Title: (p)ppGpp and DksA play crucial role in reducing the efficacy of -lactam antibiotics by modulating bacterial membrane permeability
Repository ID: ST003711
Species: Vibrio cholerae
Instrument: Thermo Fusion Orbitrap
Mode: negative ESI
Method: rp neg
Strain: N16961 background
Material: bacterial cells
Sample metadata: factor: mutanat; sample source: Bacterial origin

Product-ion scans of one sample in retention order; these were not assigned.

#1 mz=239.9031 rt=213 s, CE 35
Peak m/z	I
52.7116	900
59.5391	903
65.0286	888
71.7532	999
77.5037	920
102.2218	874

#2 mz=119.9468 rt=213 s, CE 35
Peak m/z	I
51.4193	145
52.7784	129
55.3273	153
55.7295	126
60.0111	130
61.9881	999
68.8593	123
69.6228	130
74.5073	129
77.6303	121

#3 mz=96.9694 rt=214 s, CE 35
Peak m/z	I
59.9272	72
78.9588	999
79.9571	951

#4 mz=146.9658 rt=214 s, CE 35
Peak m/z	I
61.9881	999

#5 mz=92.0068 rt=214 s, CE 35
Peak m/z	I
62.6507	999
69.7096	955
78.9066	959
87.3243	992

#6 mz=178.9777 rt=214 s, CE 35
Peak m/z	I
90.9978	883
134.0305	177
134.9878	999
178.9774	174

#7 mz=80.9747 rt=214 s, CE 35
Peak m/z	I
55.2137	888
57.3544	813
60.1275	820
68.5786	999
73.7190	786
79.1874	844

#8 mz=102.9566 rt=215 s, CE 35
Peak m/z	I
50.7156	978
56.3375	964
61.6978	961
70.2936	857
70.9791	999
74.3463	956

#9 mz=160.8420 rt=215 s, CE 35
Peak m/z	I
61.9879	507
79.9473	384
93.8925	405
160.8415	999

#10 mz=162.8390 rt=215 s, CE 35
Peak m/z	I
69.9671	509
118.9921	799
129.8760	669
162.8391	999

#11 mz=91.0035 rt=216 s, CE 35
Peak m/z	I
60.1160	972
62.6193	999
72.1993	963
79.0235	894

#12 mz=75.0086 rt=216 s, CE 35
Peak m/z	I
52.5438	109
75.0084	999

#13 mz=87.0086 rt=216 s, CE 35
Peak m/z	I
53.5939	999
72.1582	833
75.6426	831
78.1077	886

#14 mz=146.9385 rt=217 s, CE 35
Peak m/z	I
61.9881	999

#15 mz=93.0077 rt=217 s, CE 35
Peak m/z	I
51.4803	816
53.7394	999
60.4956	959
69.2932	819
90.2101	946

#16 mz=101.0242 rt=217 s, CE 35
Peak m/z	I
53.5805	999
56.1661	883
58.2677	939
59.4837	903
59.9062	846
62.1389	890
64.1345	795
70.8022	808
70.8795	927
75.6470	903
85.8811	837
93.8214	846

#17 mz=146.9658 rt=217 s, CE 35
Peak m/z	I
61.9881	999

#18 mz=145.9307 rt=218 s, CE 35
Peak m/z	I
55.0096	360
58.9959	370
61.9879	999
101.9333	462
127.8542	430

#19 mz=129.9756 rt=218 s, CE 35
Peak m/z	I
61.9881	999

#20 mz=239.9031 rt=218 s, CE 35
Peak m/z	I
75.0667	984
174.8559	999
198.0156	988

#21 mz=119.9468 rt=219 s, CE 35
Peak m/z	I
61.9881	999
62.3196	111
90.3129	130
91.9561	121
92.0364	117
112.7971	117

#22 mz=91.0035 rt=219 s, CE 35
Peak m/z	I
83.9100	946
87.5679	999

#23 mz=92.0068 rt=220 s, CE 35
Peak m/z	I
59.7919	885
62.7027	855
63.8383	999
87.7508	858

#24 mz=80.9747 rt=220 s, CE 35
Peak m/z	I
50.8229	883
54.8554	878
54.9361	821
57.5708	998
62.5741	999
75.4706	941
75.8216	909

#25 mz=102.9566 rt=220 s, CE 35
Peak m/z	I
52.0411	660
52.9579	700
54.0101	999
54.9825	834
55.8944	853
58.0399	927
58.9015	867
59.9383	807
60.0593	819
64.0673	672
74.9149	783
81.0445	739
85.0471	782
87.8719	682
91.9761	739
92.0126	858
94.9682	733

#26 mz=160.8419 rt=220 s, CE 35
Peak m/z	I
51.9640	366
103.9889	447
144.8292	480
160.8417	999

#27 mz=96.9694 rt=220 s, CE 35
Peak m/z	I
57.7387	61
78.9587	999
79.3918	83
79.9571	918

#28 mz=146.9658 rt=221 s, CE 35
Peak m/z	I
61.9881	999

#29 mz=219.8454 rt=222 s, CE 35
Peak m/z	I
66.0708	457
71.8950	503
129.8669	999
208.2527	499
219.8449	602

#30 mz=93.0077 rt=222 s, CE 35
Peak m/z	I
57.1800	992
68.9254	830
70.8745	813
75.3034	999
77.7314	879

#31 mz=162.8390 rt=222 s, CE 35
Peak m/z	I
58.5816	352
68.5248	322
118.6992	394
128.0571	334
129.9547	340
133.5356	346
145.7110	329
162.8387	999

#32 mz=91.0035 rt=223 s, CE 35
Peak m/z	I
50.1287	879
54.2829	864
59.5435	930
73.4768	957
85.4536	999

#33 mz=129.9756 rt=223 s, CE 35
Peak m/z	I
61.9881	999

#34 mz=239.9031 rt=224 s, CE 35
Peak m/z	I
56.4564	814
61.9714	868
64.5874	999
65.2202	956
69.1005	825
73.6361	844
74.7010	987
75.1531	785
81.2848	884
108.1933	970
143.2903	894
152.7071	975

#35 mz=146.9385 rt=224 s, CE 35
Peak m/z	I
61.9881	999

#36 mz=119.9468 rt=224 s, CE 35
Peak m/z	I
52.1824	105
61.9881	999
79.2671	102
93.0097	100
108.2263	129

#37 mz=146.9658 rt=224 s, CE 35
Peak m/z	I
61.9881	999

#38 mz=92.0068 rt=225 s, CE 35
Peak m/z	I
52.3617	823
63.8675	959
71.2949	881
79.9936	999
80.5216	794
89.0619	814

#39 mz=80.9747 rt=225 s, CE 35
Peak m/z	I
59.8381	805
71.2425	844
75.6609	999
76.0765	989

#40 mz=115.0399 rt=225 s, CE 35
Peak m/z	I
59.2564	736
61.7259	755
82.7039	728
97.9310	999

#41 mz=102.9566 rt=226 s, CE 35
Peak m/z	I
58.0294	887
59.8997	823
66.0323	999
67.0529	935
89.0753	942

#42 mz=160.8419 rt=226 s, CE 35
Peak m/z	I
80.0778	272
112.8745	287
127.9453	320
146.8446	292
160.8417	999

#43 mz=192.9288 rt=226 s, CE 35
Peak m/z	I
52.0507	113
63.4621	105
69.5419	111
72.8547	107
96.3851	122
102.9332	999
108.2364	109
112.4363	142
130.9391	312
173.7677	114

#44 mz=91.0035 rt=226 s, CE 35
Peak m/z	I
57.2550	832
62.6678	842
68.2525	953
73.6849	948
77.3763	920
86.6795	999
89.3033	833

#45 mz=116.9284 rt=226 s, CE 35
Peak m/z	I
73.0291	110
99.9255	999
116.9282	773

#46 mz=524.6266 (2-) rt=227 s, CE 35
Peak m/z	I
78.9588	480
96.9691	72
111.0194	130
128.0350	215
158.9250	317
171.0770	93
189.0878	521
272.9569	161
300.1199	176
305.0185	74
323.0280	103
384.9837	177
402.9944	489
461.1890	71
515.6208	119
516.1219	83
524.6259	999
646.2567	127

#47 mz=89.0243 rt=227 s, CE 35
Peak m/z	I
70.7127	143
71.8176	152
77.4342	151
89.0241	999

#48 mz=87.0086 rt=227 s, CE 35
Peak m/z	I
60.6699	701
82.5613	671
87.0081	999

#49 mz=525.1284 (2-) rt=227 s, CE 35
Peak m/z	I
78.9587	928
111.0196	254
128.0350	412
128.0711	171
158.9250	594
189.0879	860
272.9565	349
300.1194	276
305.0178	140
323.0288	190
384.9846	341
402.9948	999
461.1894	150
515.6188	307
516.1213	170
525.1277	878
628.2516	141
646.2574	329

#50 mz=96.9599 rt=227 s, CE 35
Peak m/z	I
51.9584	43
78.9587	574
79.9571	592
96.9598	999

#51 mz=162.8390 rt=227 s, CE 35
Peak m/z	I
65.2660	201
65.4558	249
70.4076	217
73.9518	259
75.9335	243
79.2828	216
152.3757	228
162.8387	999

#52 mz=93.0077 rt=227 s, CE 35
Peak m/z	I
51.3635	948
59.2759	999

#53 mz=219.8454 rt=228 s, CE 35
Peak m/z	I
97.9465	605
98.0852	631
129.8667	794
140.9360	738
205.1225	837
219.8447	999

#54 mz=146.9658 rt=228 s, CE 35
Peak m/z	I
61.9881	999

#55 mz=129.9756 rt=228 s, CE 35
Peak m/z	I
61.9881	999

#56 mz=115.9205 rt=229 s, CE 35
Peak m/z	I
67.3269	628
84.0365	556
92.1815	551
94.1382	649
99.9253	999
111.7626	648

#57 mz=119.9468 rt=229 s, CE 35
Peak m/z	I
51.0045	103
57.3517	122
61.9881	999
95.9261	99
112.1996	119

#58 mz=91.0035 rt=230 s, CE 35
Peak m/z	I
50.2562	895
67.1090	873
67.4728	769
76.2781	845
79.3564	941
81.7569	888
85.5131	999

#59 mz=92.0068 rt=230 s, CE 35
Peak m/z	I
50.0648	744
54.3164	774
61.9013	899
62.3435	999
71.0816	866

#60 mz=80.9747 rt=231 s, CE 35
Peak m/z	I
54.4016	999
54.9864	813
61.6292	805
72.5254	874

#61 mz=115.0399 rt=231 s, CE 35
Peak m/z	I
57.0646	508
64.9201	473
97.9309	999
111.8452	557

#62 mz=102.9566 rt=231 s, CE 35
Peak m/z	I
57.4681	888
65.0432	993
67.2528	882
73.8139	998
76.1051	861
77.7551	999
82.5902	868
84.8375	856

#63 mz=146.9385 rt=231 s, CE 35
Peak m/z	I
61.9881	999

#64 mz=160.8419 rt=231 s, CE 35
Peak m/z	I
66.0365	279
132.9807	416
150.9795	332
160.8417	999

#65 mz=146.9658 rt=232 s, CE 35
Peak m/z	I
61.9881	999
71.0499	59

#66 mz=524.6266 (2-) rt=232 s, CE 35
Peak m/z	I
78.9588	419
96.9690	75
111.0194	109
128.0351	214
128.0710	98
158.9250	256
171.0769	77
176.9352	73
189.0878	435
272.9568	152
300.1200	155
323.0283	94
384.9838	196
402.9942	515
461.1882	84
515.6212	199
524.6259	999
646.2567	152

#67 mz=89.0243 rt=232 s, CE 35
Peak m/z	I
53.6879	144
59.6972	140
89.0242	999

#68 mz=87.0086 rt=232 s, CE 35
Peak m/z	I
50.2578	999
67.4177	991
71.2703	907
73.8242	959
79.8350	846

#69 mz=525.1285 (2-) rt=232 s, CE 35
Peak m/z	I
78.9588	999
96.9691	145
111.0197	238
128.0350	425
128.0711	174
158.9251	539
171.0774	129
189.0878	975
272.9564	321
300.1200	300
305.0182	186
323.0276	234
384.9845	224
402.9948	948
461.1888	154
515.6210	195
525.1278	681
646.2576	303

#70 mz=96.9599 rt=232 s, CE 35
Peak m/z	I
72.0697	41
78.9588	578
79.9570	462
96.9598	999

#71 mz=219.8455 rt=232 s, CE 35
Peak m/z	I
66.0581	512
77.0197	529
98.9896	536
129.8669	999
146.9986	561
202.0405	528
204.0960	597

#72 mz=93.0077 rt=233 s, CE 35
Peak m/z	I
51.4763	825
52.7126	793
53.3206	999
57.8913	769
79.9837	756
87.6578	772
88.1514	795

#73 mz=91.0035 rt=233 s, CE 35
Peak m/z	I
66.1141	952
74.4398	999
76.3372	876

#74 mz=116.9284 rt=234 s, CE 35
Peak m/z	I
73.0293	144
99.9255	999
116.9282	677
